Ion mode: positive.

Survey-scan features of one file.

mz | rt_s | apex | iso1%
624.645 | 931 | 3.4e1 | -
498.504 | 931 | 2.3e1 | -
676.690 | 931 | 1.9e1 | -
686.662 | 931 | 1.9e1 | -
642.607 | 931 | 1.8e1 | -
484.495 | 931 | 1.7e1 | -
675.659 | 931 | 1.7e1 | -
531.469 | 931 | 1.6e1 | -
660.644 | 931 | 3.0e1 | 57
716.700 | 931 | 2.3e1 | -
494.824 | 931 | 1.8e1 | -
113.972 | 931 | 1.7e1 | -
217.106 | 931 | 1.2e1 | -
560.517 | 932 | 3.0e1 | -
666.689 | 932 | 2.3e1 | -
715.202 | 932 | 1.6e1 | -
100.960 | 932 | 1.5e1 | -
533.488 | 932 | 1.4e1 | -
657.614 | 932 | 1.3e1 | -
689.686 | 932 | 1.1e1 | -
895.451 | 932 | 9.1e0 | -
622.628 | 932 | 4.5e1 | -
616.593 | 932 | 3.3e1 | -
520.488 | 932 | 3.1e1 | -
506.476 | 932 | 2.2e1 | -
542.563 | 932 | 2.1e1 | -
673.658 | 932 | 1.4e1 | -
170.099 | 932 | 1.0e1 | -
422.363 | 932 | 9.2e0 | -
618.597 | 933 | 3.7e1 | -
546.508 | 933 | 3.0e1 | -
662.664 | 933 | 2.9e1 | -
577.549 | 933 | 2.8e1 | -
928.254 | 933 | 1.1e1 | -
730.724 | 933 | 9.4e0 | -
562.534 | 933 | 5.0e1 | -
581.586 | 933 | 2.9e1 | -
631.601 | 933 | 2.6e1 | -
575.528 | 933 | 2.2e1 | -
401.293 | 933 | 2.1e1 | -
665.685 | 933 | 1.6e1 | -
544.505 | 933 | 1.3e1 | -
519.467 | 933 | 1.2e1 | -
454.399 | 933 | 9.1e0 | -
548.520 | 934 | 4.6e1 | -
604.589 | 934 | 4.6e1 | -
602.571 | 934 | 3.7e1 | -
632.607 | 934 | 3.5e1 | -
623.631 | 934 | 3.1e1 | -
658.626 | 934 | 2.7e1 | -
574.541 | 934 | 4.1e1 | -
540.557 | 934 | 4.0e1 | -
569.581 | 934 | 2.6e1 | -
674.660 | 934 | 2.0e1 | -
556.582 | 934 | 1.9e1 | -
732.721 | 934 | 1.5e1 | -
492.457 | 934 | 1.5e1 | -
606.596 | 935 | 4.9e1 | -
630.601 | 935 | 4.0e1 | -
582.606 | 935 | 3.3e1 | -
714.684 | 935 | 2.5e1 | -
498.505 | 935 | 2.5e1 | -
504.458 | 935 | 1.5e1 | -
256.917 | 935 | 1.5e1 | -
490.447 | 935 | 1.0e1 | -
592.588 | 935 | 4.9e1 | -
165.994 | 935 | 3.1e1 | -
553.563 | 935 | 2.9e1 | -
508.486 | 935 | 2.9e1 | -
182.195 | 935 | 2.3e1 | -
577.557 | 935 | 2.2e1 | -
480.454 | 935 | 2.2e1 | -
601.561 | 935 | 1.8e1 | -
670.644 | 935 | 1.7e1 | -
244.896 | 935 | 1.5e1 | -
687.656 | 935 | 1.4e1 | -
524.524 | 936 | 5.1e1 | -
496.488 | 936 | 3.8e1 | -
656.595 | 936 | 2.3e1 | -
555.565 | 936 | 2.0e1 | -
518.471 | 936 | 1.7e1 | -
663.469 | 936 | 1.5e1 | -
113.517 | 936 | 1.2e1 | -
355.291 | 936 | 9.1e0 | -
632.623 | 936 | 4.1e1 | -
600.417 | 936 | 3.5e1 | -
642.595 | 936 | 3.4e1 | -
621.616 | 936 | 3.2e1 | -
618.433 | 936 | 2.2e1 | -
183.969 | 936 | 1.5e1 | -
149.025 | 936 | 9.1e0 | -
650.652 | 937 | 4.5e1 | -
574.535 | 937 | 4.4e1 | -
610.628 | 937 | 4.2e1 | -
588.556 | 937 | 4.2e1 | -
284.916 | 937 | 3.5e1 | -
617.423 | 937 | 3.2e1 | -
600.428 | 937 | 2.7e1 | -
702.681 | 937 | 2.2e1 | -
700.677 | 937 | 2.1e1 | -
357.270 | 937 | 1.8e1 | -
445.321 | 937 | 1.5e1 | -
147.942 | 937 | 1.3e1 | -
494.811 | 937 | 1.3e1 | -
500.528 | 937 | 1.2e1 | -
594.603 | 937 | 5.1e1 | -
591.565 | 937 | 2.9e1 | -
690.690 | 937 | 2.3e1 | -
601.544 | 937 | 2.1e1 | -
530.479 | 937 | 1.5e1 | -
486.508 | 937 | 1.3e1 | -
110.976 | 937 | 1.3e1 | -
582.597 | 938 | 4.2e1 | -
614.561 | 938 | 3.3e1 | -
593.581 | 938 | 2.8e1 | -
472.494 | 938 | 1.3e1 | -
748.755 | 938 | 1.1e1 | -
705.724 | 938 | 9.1e0 | -
600.547 | 938 | 3.0e1 | -
647.626 | 938 | 2.3e1 | -
154.968 | 938 | 1.0e1 | -
105.959 | 938 | 9.1e0 | -
590.575 | 939 | 4.8e1 | -
510.506 | 939 | 4.2e1 | -
927.246 | 939 | 2.1e1 | -
506.471 | 939 | 2.0e1 | -
707.735 | 939 | 1.5e1 | -
684.646 | 939 | 1.5e1 | -
452.393 | 939 | 1.3e1 | -
758.753 | 939 | 1.0e1 | -
109.526 | 939 | 8.4e0 | -
660.656 | 939 | 3.4e1 | -
581.593 | 939 | 3.1e1 | -
101.011 | 939 | 2.5e1 | -
688.670 | 939 | 2.4e1 | -
589.561 | 939 | 2.2e1 | -
532.497 | 939 | 2.2e1 | -
302.909 | 939 | 1.3e1 | -
634.630 | 940 | 5.0e1 | -
245.887 | 940 | 3.6e1 | -
598.636 | 940 | 2.0e1 | -
495.485 | 940 | 1.7e1 | -
604.580 | 940 | 5.2e1 | -
562.540 | 940 | 5.2e1 | -
565.552 | 940 | 3.7e1 | -
484.403 | 940 | 3.5e1 | -
664.674 | 940 | 3.4e1 | -
551.544 | 940 | 2.8e1 | -
561.522 | 940 | 2.2e1 | -
504.445 | 940 | 1.2e1 | -
101.967 | 940 | 1.2e1 | -
113.966 | 940 | 1.2e1 | -
560.531 | 941 | 3.0e1 | -
649.644 | 941 | 2.5e1 | -
666.689 | 941 | 2.3e1 | -
569.596 | 941 | 2.3e1 | -
561.513 | 941 | 2.1e1 | -
627.582 | 941 | 1.7e1 | -
641.601 | 941 | 1.5e1 | -
136.023 | 941 | 1.5e1 | -
430.405 | 941 | 1.5e1 | -
689.699 | 941 | 1.4e1 | -
495.339 | 941 | 8.7e0 | -
385.349 | 941 | 3.7e1 | -
579.575 | 941 | 3.4e1 | -
519.473 | 941 | 1.0e1 | -
575.424 | 941 | 1.0e1 | -
568.585 | 942 | 5.2e1 | -
646.635 | 942 | 4.4e1 | 56
575.537 | 942 | 2.3e1 | -
670.630 | 942 | 2.1e1 | -
571.493 | 942 | 1.6e1 | -
717.709 | 942 | 1.3e1 | -
445.328 | 942 | 1.3e1 | -
273.176 | 942 | 1.2e1 | -
620.606 | 942 | 4.7e1 | -
493.449 | 942 | 1.7e1 | -
480.452 | 942 | 1.4e1 | -
688.674 | 943 | 2.6e1 | -
506.468 | 943 | 2.5e1 | -
645.618 | 943 | 2.5e1 | -
533.484 | 943 | 1.9e1 | -
286.907 | 943 | 1.8e1 | -
117.966 | 943 | 1.1e1 | -
604.588 | 943 | 5.1e1 | -
182.967 | 943 | 4.9e1 | -
636.644 | 943 | 4.7e1 | -
660.647 | 943 | 3.5e1 | -
401.288 | 943 | 2.0e1 | -
186.985 | 944 | 4.0e1 | -
563.533 | 944 | 3.2e1 | -
841.518 | 944 | 2.4e1 | -
638.651 | 944 | 4.7e1 | -
611.641 | 944 | 2.7e1 | -
601.546 | 944 | 2.7e1 | -
541.557 | 944 | 2.3e1 | -
509.348 | 944 | 2.0e1 | -
535.503 | 944 | 1.9e1 | -
136.028 | 944 | 1.6e1 | -
241.891 | 944 | 1.5e1 | -
